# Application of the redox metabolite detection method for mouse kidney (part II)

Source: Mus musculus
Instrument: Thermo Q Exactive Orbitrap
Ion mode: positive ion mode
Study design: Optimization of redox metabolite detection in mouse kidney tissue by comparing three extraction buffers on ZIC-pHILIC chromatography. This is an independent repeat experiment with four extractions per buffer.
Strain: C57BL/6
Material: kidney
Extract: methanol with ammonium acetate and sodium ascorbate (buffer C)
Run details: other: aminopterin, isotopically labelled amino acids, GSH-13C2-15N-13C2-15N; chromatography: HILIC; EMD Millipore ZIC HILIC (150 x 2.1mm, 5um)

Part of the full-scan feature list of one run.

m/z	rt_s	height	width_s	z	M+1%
369.428	160	2.4e5	161	-	-
221.093	161	5.8e5	21	-	-
219.079	161	4.3e5	21	-	-
274.201	161	3.4e5	16	-	-
169.097	161	3.0e5	21	-	-
229.154	161	2.7e5	7	-	-
181.026	161	2.5e5	12	-	-
307.120	161	2.0e5	16	-	-
190.053	161	1.9e5	21	-	-
145.170	161	1.5e5	56	-	-
240.142	161	1.4e5	16	-	-
164.053	161	1.3e5	10	-	-
168.085	163	9.5e5	12	-	-
104.071	163	5.7e5	16	-	-
272.104	163	5.5e5	24	-	-
221.197	163	5.5e5	13	-	-
251.094	163	3.7e5	16	-	-
202.107	163	2.9e5	19	-	-
171.101	163	2.9e5	18	-	-
902.815	163	2.8e5	21	-	-
240.115	163	2.8e5	9	-	-
222.086	163	1.9e5	15	-	-
356.127	163	1.9e5	21	-	-
89.730	163	1.8e5	18	-	-
86.952	163	1.7e5	31	-	-
395.148	163	1.7e5	9	-	-
87.063	164	1.3e5	19	-	-
738.506	164	1.2e5	10	-	-
248.168	166	2.3e5	16	-	-
357.279	166	2.2e5	18	-	-
765.526	166	1.7e5	19	-	-
172.152	166	1.7e5	127	-	-
538.519	166	1.4e5	13	-	-
850.784	166	1.3e5	16	-	-
239.138	167	1.0e6	29	-	-
725.557	167	5.3e5	44	-	-
160.097	167	4.3e5	22	-	-
125.071	167	3.4e5	43	-	-
829.554	167	3.0e5	31	-	-
289.102	167	2.8e5	29	-	-
